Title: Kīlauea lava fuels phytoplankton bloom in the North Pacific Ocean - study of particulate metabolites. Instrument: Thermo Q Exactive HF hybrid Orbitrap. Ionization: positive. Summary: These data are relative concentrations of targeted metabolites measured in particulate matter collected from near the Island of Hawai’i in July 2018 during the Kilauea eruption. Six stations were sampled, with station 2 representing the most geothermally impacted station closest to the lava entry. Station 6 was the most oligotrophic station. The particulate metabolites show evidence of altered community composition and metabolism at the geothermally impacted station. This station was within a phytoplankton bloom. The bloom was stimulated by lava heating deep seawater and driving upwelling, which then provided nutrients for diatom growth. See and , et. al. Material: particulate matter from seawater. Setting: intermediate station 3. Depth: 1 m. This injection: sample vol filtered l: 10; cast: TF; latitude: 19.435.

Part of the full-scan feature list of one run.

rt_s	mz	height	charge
59	354.0890	6.7e4	-
59	186.1489	6.7e4	-
59	140.5337	5.6e4	-
59	154.9803	5.4e4	-
59	143.0680	3.8e5	-
59	379.1479	2.1e5	-
59	329.1709	1.5e5	-
59	261.1447	7.7e4	-
59	155.9931	7.7e4	-
59	239.9168	6.0e4	-
59	121.0872	4.5e4	-
60	180.5747	9.9e4	-
60	152.9472	6.4e4	-
60	104.9083	6.1e4	-
60	233.9596	6.1e4	-
60	303.9021	4.7e4	-
60	218.1388	5.8e5	1
60	94.5461	5.2e5	-
60	221.0078	2.5e5	-
60	196.1334	8.9e4	-
60	175.1191	7.2e4	-
60	161.5974	6.8e4	-
60	198.1489	5.3e4	-
60	338.9597	7.1e4	-
61	174.1490	2.7e5	-
61	110.5221	1.5e5	-
61	323.0912	1.3e5	-
61	235.9068	9.0e4	-
61	338.1824	8.7e4	-
61	158.9641	5.8e4	-
61	195.1019	4.5e4	-
61	285.1447	6.6e5	2
61	282.0950	5.1e5	-
61	186.1126	2.9e5	-
61	93.0453	2.1e5	-
61	161.0322	1.6e5	-
61	129.9792	1.5e5	-
61	175.0788	1.2e5	-
61	257.9772	8.6e4	-
61	294.0740	7.7e4	-
61	168.0255	6.6e4	-
61	340.0218	5.8e4	-
61	98.9952	5.6e4	-
61	229.9378	5.2e4	-
61	210.9058	5.2e4	-
61	272.9616	9.3e4	-
61	195.1210	8.0e4	-
61	217.9891	7.6e4	-
61	312.1920	7.6e4	-
61	338.0236	7.6e4	-
61	182.5901	7.5e4	-
61	165.0907	6.6e4	-
62	273.0893	5.2e5	-
62	160.1081	3.1e5	-
62	122.0603	2.6e5	-
62	183.5980	1.1e5	-
62	227.1027	9.6e4	-
62	269.1015	8.4e4	-
62	170.9578	7.9e4	-
62	290.0860	7.2e4	-
62	167.5485	5.1e4	-
62	291.0701	4.0e5	-
62	269.0881	3.6e5	-
62	91.0281	1.0e5	-
62	116.9722	4.8e4	-
62	187.1442	2.4e5	-
62	178.9907	5.5e4	-
63	111.0921	1.6e5	-
63	222.1159	1.5e5	-
63	158.1177	1.4e5	-
63	99.0141	7.4e4	-
63	260.1970	7.4e4	-
63	160.0216	6.3e4	-
63	184.0030	4.8e4	-
63	234.9471	4.4e4	-
63	196.0282	4.4e4	-
63	153.0407	4.7e5	-
63	110.5220	1.3e5	-
63	206.1211	6.6e4	-
63	239.9667	6.4e4	-
63	209.1536	6.3e4	-
63	135.1170	5.6e4	-
63	211.0617	5.6e4	-
63	97.0289	5.4e4	-
63	240.1806	4.1e5	-
63	212.1493	1.7e5	-
63	233.0787	8.2e4	-
63	135.0805	5.5e4	-
64	187.0942	1.6e5	-
64	323.1215	1.0e5	-
64	129.0661	9.1e4	-
64	98.0605	7.7e4	-
64	123.0490	6.8e4	-
64	238.0674	6.0e4	-
64	120.0239	7.7e5	-
64	159.0278	6.7e5	1
64	146.1540	6.5e5	-
64	182.1038	2.8e5	-
64	110.5220	1.4e5	-
64	169.0487	1.3e5	-
64	180.5745	9.6e4	-
64	249.9894	8.6e4	-
64	285.0349	6.6e4	-
64	209.1020	6.5e4	-
64	101.0714	4.1e4	-
64	184.0466	6.2e5	-
64	190.0336	4.5e5	-
64	231.0840	3.8e5	-
64	247.9923	2.3e5	-
64	138.0429	1.6e5	-
64	293.0307	1.6e5	-
64	308.0509	1.3e5	-
64	212.0157	1.2e5	-
64	277.0532	1.2e5	-
64	309.9830	1.1e5	-
64	252.0041	8.3e4	-
64	212.0230	7.6e4	-
64	166.0361	7.4e4	-
64	209.0785	7.4e4	-
64	177.0134	6.2e4	-
65	277.1259	2.5e5	-
65	199.1806	1.9e5	-
65	219.1340	1.9e5	-
65	127.0504	1.0e5	-
65	245.6384	6.7e4	-
65	215.9801	5.6e4	-
65	338.9596	5.5e4	-
65	305.9509	5.2e4	-
65	162.0023	4.6e4	-
65	252.0456	4.0e4	-
65	196.0463	9.2e4	-
65	193.9738	9.0e4	-
65	194.8784	4.6e4	-
65	181.1274	6.1e5	-
65	135.1017	6.1e4	-
66	306.0810	2.0e5	-
66	144.1383	1.5e5	-
66	121.0651	5.2e4	-
66	255.9875	5.1e4	-
66	257.8887	5.0e4	-
66	135.9652	4.2e4	-
66	236.8234	3.9e4	-
66	284.0991	6.6e5	1
66	235.6580	1.0e5	-
66	208.0207	5.4e4	-
66	219.9293	5.0e4	-
66	343.1502	6.8e5	1
66	186.0387	4.7e5	-
66	110.5220	1.4e5	-
66	217.1547	1.2e5	-
66	276.1079	5.2e4	-
66	101.0282	4.7e4	-
67	246.1449	1.0e5	-
67	257.6080	7.3e4	-
67	180.5741	7.3e4	-
67	262.9128	5.5e4	-
67	253.1183	5.4e4	-
67	200.0076	5.4e4	-
67	158.1540	4.7e4	-
67	294.1814	1.5e5	-
67	109.0923	6.3e4	-
67	117.9548	4.5e4	-
67	127.1249	2.6e5	-
67	173.1303	2.5e5	-
67	189.1234	2.2e5	-
67	165.0911	1.7e5	-
67	110.5220	1.2e5	-
67	180.0517	7.2e4	-
67	200.9912	4.3e4	-
67	152.9832	7.7e4	-
68	206.1388	4.1e5	-
68	228.1207	1.2e5	-
68	149.0598	1.2e5	-
68	210.0504	8.2e4	-
68	131.0493	7.1e4	-
68	248.9524	5.4e4	-
68	181.0836	4.9e4	-
68	260.1970	4.4e4	-
68	135.0442	4.1e4	-
68	103.0547	4.3e5	-
68	94.5471	3.3e5	-
68	107.0495	7.2e4	-
68	93.0704	6.8e4	-
68	154.9803	4.9e4	-
69	120.0238	9.0e5	-
69	288.1079	1.2e5	-
69	197.1537	5.0e4	-
69	223.0941	2.8e5	-
69	165.0910	1.9e5	-
69	260.1606	1.5e5	-
69	241.1047	8.3e4	-
69	147.0805	7.2e4	-
69	183.9886	7.2e4	-
69	234.9471	5.6e4	-
69	133.9270	5.0e4	-
69	246.1701	9.8e4	-
69	212.1338	9.8e4	-
69	171.0629	5.7e4	-
69	232.1198	4.7e4	-
69	118.9915	4.5e4	-
